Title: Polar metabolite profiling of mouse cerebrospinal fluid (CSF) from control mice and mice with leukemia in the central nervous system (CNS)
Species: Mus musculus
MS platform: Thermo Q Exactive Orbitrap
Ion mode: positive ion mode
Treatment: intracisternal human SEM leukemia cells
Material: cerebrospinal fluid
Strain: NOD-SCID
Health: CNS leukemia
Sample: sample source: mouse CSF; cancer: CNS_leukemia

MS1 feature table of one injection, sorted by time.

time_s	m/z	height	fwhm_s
1014	405.199	2.2e5	18
1014	166.084	2.1e5	18
1014	132.149	1.1e5	182
1015	203.223	1.6e6	23
1015	74.099	1.9e5	15
1015	316.187	1.8e5	13
1015	122.006	1.3e5	119
1017	144.927	4.7e5	13
1017	188.175	3.5e5	27
1019	140.971	3.8e5	14
1019	194.115	3.5e5	19
1019	186.944	3.0e5	37
1019	167.091	2.0e5	16
1019	120.972	1.5e5	8
1019	250.891	1.3e5	15
1020	358.880	1.8e5	8
1020	202.921	1.7e5	21
1022	150.997	6.0e5	24
1022	181.008	5.3e5	27
1022	180.964	4.0e5	11
1022	172.979	3.3e5	16
1022	166.975	3.2e5	16
1022	226.936	2.4e5	29
1022	85.076	1.9e5	294
1023	212.032	1.3e6	19
1023	128.913	1.1e6	10
1023	294.873	5.0e5	17
1023	168.953	3.7e5	10
1023	234.901	3.5e5	8
1023	186.912	2.4e5	5
1023	202.990	1.9e5	17
1025	128.944	6.5e5	35
1025	128.940	3.3e5	24
1025	84.963	2.6e5	6
1025	243.964	2.1e5	16
1025	484.894	1.9e5	11
1027	292.876	1.5e6	29
1027	332.868	7.2e5	27
1027	398.840	6.4e5	32
1027	226.904	4.5e5	24
1027	660.778	4.2e5	32
1027	362.925	1.9e5	11
1028	128.992	1.4e6	13
1028	274.894	1.2e6	40
1028	488.841	8.9e5	35
1028	274.924	8.7e5	11
1028	510.850	5.9e5	33
1028	770.310	5.2e5	13
1028	438.832	4.8e5	27
1028	234.933	4.6e5	11
1028	235.013	3.7e5	44
1028	504.804	3.3e5	36
1028	82.088	2.9e5	29
1028	610.767	2.4e5	11
1030	169.949	1.2e6	38
1030	645.809	1.0e6	27
1030	334.865	3.6e5	17
1030	298.921	3.2e5	38
1031	128.960	1.7e6	43
1031	729.791	1.3e6	30
1031	317.915	6.8e5	32
1031	104.008	6.7e5	11
1031	168.938	4.9e5	17
1031	213.146	4.9e5	35
1031	761.292	4.7e5	25
1031	901.701	3.8e5	8
1031	128.972	3.0e5	29
1031	252.025	2.9e5	16
1031	91.419	2.7e5	32
1031	77.641	2.7e5	19
1031	140.959	2.6e5	11
1031	779.830	2.3e5	24
1031	193.008	2.2e5	14
1033	718.801	2.3e6	27
1033	696.818	2.2e6	29
1033	917.765	2.1e6	19
1033	875.773	2.1e6	29
1033	895.783	2.0e6	24
1033	128.914	1.6e6	17
1033	990.756	1.5e6	30
1033	842.800	1.5e6	25
1033	656.800	1.5e6	13
1033	234.905	1.4e6	43
1033	897.755	1.3e6	21
1033	398.884	1.3e6	35
1033	677.812	1.2e6	32
1033	625.786	1.2e6	17
1033	637.794	1.1e6	30
1033	877.745	9.4e5	24
1033	896.284	8.0e5	22
1033	887.265	7.7e5	21
1033	638.795	7.1e5	13
1033	845.275	6.8e5	29
1033	128.937	6.1e5	16
1033	856.265	5.2e5	17
1033	719.302	4.8e5	30
1033	728.821	4.5e5	27
1033	730.292	4.4e5	10
1033	943.688	4.2e5	13
1033	357.907	4.2e5	32
